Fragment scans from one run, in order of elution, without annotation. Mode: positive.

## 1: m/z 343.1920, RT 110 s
peak_list = [
    (84.060,164),
    (86.077,216),
    (102.038,202),
    (110.052,298),
    (112.070,134),
    (120.064,108),
    (127.070,999),
    (129.087,262),
    (130.048,108),
    (143.105,145),
    (147.101,166),
    (155.068,604),
    (156.076,126),
    (171.098,102),
    (173.079,166),
    (183.100,181),
    (244.158,186),
    (254.098,102)
]

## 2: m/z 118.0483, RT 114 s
peak_list = [
    (76.905,27),
    (89.019,176),
    (90.028,120),
    (91.036,999),
    (92.039,139),
    (93.049,34),
    (96.978,32),
    (97.917,39),
    (103.037,90),
    (115.037,41),
    (116.043,24),
    (118.048,557)
]

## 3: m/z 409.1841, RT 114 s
peak_list = [
    (84.026,26),
    (84.061,28),
    (86.042,26),
    (129.086,21),
    (132.065,29),
    (144.065,28),
    (146.045,303),
    (147.046,21),
    (148.049,22),
    (159.078,77),
    (188.058,999),
    (189.062,126),
    (205.086,172),
    (213.112,27),
    (245.101,26)
]

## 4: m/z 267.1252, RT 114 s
peak_list = [
    (84.025,99),
    (84.062,66),
    (85.009,58),
    (86.078,121),
    (110.055,51),
    (112.069,65),
    (120.065,999),
    (129.086,76),
    (131.030,77),
    (144.069,55),
    (146.043,141),
    (149.046,53),
    (166.071,299),
    (175.107,72),
    (176.099,56),
    (183.139,130),
    (211.132,238),
    (253.159,61)
]

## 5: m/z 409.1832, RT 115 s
peak_list = [
    (118.050,47),
    (120.064,26),
    (136.058,30),
    (144.067,82),
    (146.045,258),
    (159.077,47),
    (160.084,25),
    (188.058,999),
    (189.063,107),
    (205.085,171),
    (245.102,27)
]

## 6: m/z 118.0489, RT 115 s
peak_list = [
    (76.010,33),
    (78.016,29),
    (89.020,205),
    (90.028,244),
    (91.035,999),
    (92.039,169),
    (103.036,133),
    (105.026,30),
    (115.038,201),
    (116.040,66),
    (118.046,469)
]

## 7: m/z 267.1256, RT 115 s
peak_list = [
    (84.062,94),
    (86.077,35),
    (93.050,29),
    (103.037,63),
    (107.031,28),
    (110.054,90),
    (112.069,29),
    (118.047,40),
    (119.058,29),
    (120.064,999),
    (121.066,96),
    (129.087,31),
    (146.045,90),
    (158.082,64),
    (166.072,103),
    (183.137,59),
    (188.061,106),
    (225.112,28)
]

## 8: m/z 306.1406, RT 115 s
peak_list = [
    (84.025,147),
    (84.060,155),
    (86.077,180),
    (91.036,159),
    (98.042,273),
    (102.036,110),
    (104.035,111),
    (120.064,298),
    (129.085,434),
    (132.086,115),
    (150.045,146),
    (200.096,182),
    (217.122,633),
    (218.126,288),
    (244.134,112),
    (245.118,999),
    (246.123,198),
    (304.169,389)
]

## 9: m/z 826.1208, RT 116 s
peak_list = [
    (146.047,28),
    (188.059,435),
    (189.061,57),
    (205.085,198),
    (622.029,999),
    (623.032,172),
    (624.030,24)
]

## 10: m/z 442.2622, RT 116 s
peak_list = [
    (83.041,49),
    (84.025,81),
    (84.064,146),
    (86.076,174),
    (110.055,88),
    (116.053,54),
    (129.087,192),
    (133.045,179),
    (155.065,51),
    (166.072,61),
    (185.154,132),
    (188.058,47),
    (213.077,250),
    (213.147,47),
    (230.104,999),
    (231.107,53),
    (245.104,57),
    (319.157,58)
]

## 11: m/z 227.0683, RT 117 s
peak_list = [
    (84.029,106),
    (86.077,999),
    (87.081,64),
    (89.893,49),
    (91.039,89),
    (110.052,50),
    (116.054,860),
    (118.924,93),
    (119.035,78),
    (122.046,58),
    (130.091,60),
    (136.062,165),
    (139.072,58),
    (147.009,56),
    (176.974,49),
    (182.069,65),
    (183.077,89),
    (205.039,75)
]

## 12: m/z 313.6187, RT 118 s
peak_list = [
    (84.027,228),
    (84.062,450),
    (86.078,297),
    (101.053,201),
    (120.047,167),
    (129.089,223),
    (136.062,999),
    (156.064,159),
    (171.068,217),
    (181.091,199),
    (182.071,167),
    (188.056,209),
    (200.067,331),
    (249.140,201),
    (263.089,297),
    (269.167,191),
    (279.106,209),
    (305.126,193)
]

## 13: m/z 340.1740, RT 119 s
peak_list = [
    (86.041,291),
    (86.079,327),
    (101.054,220),
    (110.055,368),
    (120.064,530),
    (127.071,329),
    (130.036,266),
    (143.067,277),
    (155.070,999),
    (178.091,225),
    (205.083,228),
    (220.103,294),
    (244.120,338),
    (245.119,285),
    (260.132,417),
    (266.117,329),
    (269.114,250),
    (323.139,263)
]

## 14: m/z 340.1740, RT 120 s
peak_list = [
    (84.026,175),
    (86.040,444),
    (86.076,208),
    (110.054,999),
    (112.070,310),
    (120.064,883),
    (121.066,174),
    (127.073,195),
    (130.036,226),
    (130.089,173),
    (155.070,250),
    (177.090,241),
    (227.091,449),
    (244.124,249),
    (249.094,336),
    (288.104,208),
    (289.112,160),
    (323.139,468)
]

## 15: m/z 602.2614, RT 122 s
peak_list = [
    (127.073,281),
    (143.112,99),
    (159.061,141),
    (171.063,114),
    (244.118,490),
    (245.119,190),
    (285.104,94),
    (300.117,107),
    (301.140,121),
    (339.177,103),
    (355.188,109),
    (380.199,184),
    (408.165,89),
    (414.193,999),
    (415.140,94),
    (455.217,136),
    (468.667,99),
    (481.230,91)
]

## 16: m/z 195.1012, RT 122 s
peak_list = [
    (96.063,112),
    (97.964,78),
    (98.042,908),
    (106.048,78),
    (107.032,697),
    (108.036,144),
    (116.914,89),
    (123.053,87),
    (133.058,83),
    (135.028,999),
    (136.031,87),
    (139.992,119),
    (147.040,104),
    (151.074,106),
    (156.064,106),
    (160.910,85),
    (169.120,167),
    (195.100,501)
]

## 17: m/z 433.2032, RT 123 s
peak_list = [
    (86.042,23),
    (86.076,26),
    (110.054,38),
    (143.062,24),
    (145.079,47),
    (146.046,174),
    (147.046,22),
    (159.080,24),
    (171.060,48),
    (185.155,43),
    (188.059,999),
    (189.060,178),
    (190.067,47),
    (204.077,21),
    (205.088,105),
    (243.031,29),
    (288.102,28),
    (373.457,25)
]

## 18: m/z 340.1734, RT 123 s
peak_list = [
    (86.041,157),
    (86.076,308),
    (110.054,999),
    (120.064,256),
    (130.035,251),
    (147.063,290),
    (155.080,385),
    (186.079,134),
    (227.090,158),
    (244.118,364),
    (248.103,164),
    (249.089,290),
    (266.115,713),
    (267.117,165),
    (288.101,453),
    (305.131,437),
    (323.140,621),
    (324.141,116)
]

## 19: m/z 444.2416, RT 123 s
peak_list = [
    (86.078,197),
    (129.085,111),
    (130.033,123),
    (133.045,154),
    (147.063,403),
    (148.063,81),
    (173.115,201),
    (174.118,51),
    (185.120,58),
    (185.151,79),
    (213.077,251),
    (227.093,75),
    (230.103,999),
    (231.107,186),
    (232.110,51),
    (244.083,46),
    (244.119,842),
    (245.121,185)
]

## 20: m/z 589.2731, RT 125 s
peak_list = [
    (187.096,871),
    (188.099,146),
    (198.077,101),
    (202.071,672),
    (203.057,95),
    (257.114,127),
    (259.092,137),
    (268.083,344),
    (275.127,136),
    (285.111,999),
    (286.107,290),
    (303.121,603),
    (304.117,92),
    (340.155,82),
    (356.191,114),
    (384.183,114),
    (385.166,83),
    (402.195,84)
]

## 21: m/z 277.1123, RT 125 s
peak_list = [
    (84.061,300),
    (84.941,373),
    (86.080,181),
    (91.035,370),
    (100.004,999),
    (110.054,169),
    (112.005,966),
    (120.064,879),
    (129.088,373),
    (130.017,464),
    (131.998,274),
    (136.058,532),
    (146.013,403),
    (158.012,729),
    (166.071,185),
    (175.074,331),
    (186.117,211),
    (259.134,514)
]

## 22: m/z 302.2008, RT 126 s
peak_list = [
    (84.026,169),
    (86.044,149),
    (86.077,999),
    (100.058,167),
    (110.058,163),
    (113.052,141),
    (115.034,101),
    (117.085,109),
    (129.086,244),
    (138.080,97),
    (145.083,155),
    (180.088,97),
    (189.114,131),
    (199.172,107),
    (245.116,137),
    (251.108,113),
    (261.112,97),
    (282.141,103)
]

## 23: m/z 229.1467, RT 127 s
peak_list = [
    (84.025,765),
    (84.940,35),
    (85.028,29),
    (86.024,25),
    (86.077,999),
    (113.089,26),
    (116.053,905),
    (118.059,46),
    (128.935,43),
    (129.084,31),
    (132.074,34),
    (138.042,27),
    (138.076,69),
    (146.017,28),
    (149.956,33),
    (181.085,28),
    (183.105,47),
    (226.109,27)
]

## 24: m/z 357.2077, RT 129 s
peak_list = [
    (84.062,364),
    (86.042,206),
    (86.078,405),
    (120.067,117),
    (123.040,117),
    (127.074,208),
    (136.060,208),
    (143.103,178),
    (147.092,150),
    (155.067,999),
    (164.107,115),
    (185.096,119),
    (194.023,121),
    (201.100,117),
    (209.078,126),
    (220.103,117),
    (249.110,113),
    (295.117,121)
]

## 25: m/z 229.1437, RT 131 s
peak_list = [
    (84.024,266),
    (84.062,56),
    (84.942,54),
    (85.025,25),
    (86.078,799),
    (87.082,53),
    (98.041,33),
    (98.077,27),
    (110.053,54),
    (113.949,40),
    (116.054,999),
    (116.934,39),
    (118.071,27),
    (128.937,26),
    (129.084,29),
    (139.072,24),
    (183.101,43),
    (229.146,39)
]

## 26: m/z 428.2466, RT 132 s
peak_list = [
    (84.024,49),
    (84.061,55),
    (86.077,235),
    (98.042,69),
    (110.053,93),
    (114.050,110),
    (115.067,49),
    (129.086,96),
    (130.034,114),
    (136.058,52),
    (147.062,414),
    (148.067,56),
    (155.108,67),
    (157.120,104),
    (183.101,69),
    (227.092,123),
    (244.120,999),
    (245.126,158)
]

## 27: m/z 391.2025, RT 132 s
peak_list = [
    (84.026,131),
    (86.043,285),
    (86.078,165),
    (116.052,124),
    (120.064,111),
    (150.076,154),
    (152.057,84),
    (164.094,296),
    (169.081,97),
    (196.123,103),
    (212.118,235),
    (213.125,125),
    (230.128,999),
    (231.132,93),
    (263.168,109),
    (307.153,196),
    (309.177,241),
    (355.176,172)
]

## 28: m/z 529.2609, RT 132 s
peak_list = [
    (84.060,209),
    (110.054,320),
    (115.070,241),
    (127.069,391),
    (129.086,403),
    (155.065,270),
    (159.063,251),
    (173.118,142),
    (187.060,251),
    (187.096,999),
    (198.112,164),
    (203.092,426),
    (223.145,233),
    (226.107,164),
    (234.100,237),
    (240.123,235),
    (244.122,322),
    (361.196,168)
]

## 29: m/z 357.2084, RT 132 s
peak_list = [
    (82.048,218),
    (84.060,569),
    (86.077,474),
    (87.077,160),
    (91.034,218),
    (110.053,362),
    (120.065,179),
    (127.072,221),
    (129.086,999),
    (130.037,221),
    (136.058,167),
    (155.068,572),
    (187.129,163),
    (197.095,160),
    (212.130,170),
    (215.103,211),
    (268.165,239),
    (309.167,200)
]

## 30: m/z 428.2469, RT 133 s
peak_list = [
    (86.077,71),
    (101.055,31),
    (102.039,29),
    (110.054,46),
    (114.049,48),
    (115.070,57),
    (129.087,98),
    (130.034,126),
    (147.062,437),
    (148.063,63),
    (157.119,169),
    (166.040,29),
    (171.065,37),
    (198.114,32),
    (227.092,111),
    (231.120,35),
    (244.120,999),
    (245.122,170)
]

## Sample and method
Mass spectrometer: maXis
Preparation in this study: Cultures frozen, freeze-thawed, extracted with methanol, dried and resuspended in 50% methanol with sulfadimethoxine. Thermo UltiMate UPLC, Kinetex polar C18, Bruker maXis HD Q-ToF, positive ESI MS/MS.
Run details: extract: methanol; medium: reinforced clostridial medium with bile salts; method: polar C18 reverse phase, positive ESI, maXis Q-ToF; run type: medium control; time: 72 h anaerobic incubation; strain: Lachnospiraceae sp. CC70A
Dataset: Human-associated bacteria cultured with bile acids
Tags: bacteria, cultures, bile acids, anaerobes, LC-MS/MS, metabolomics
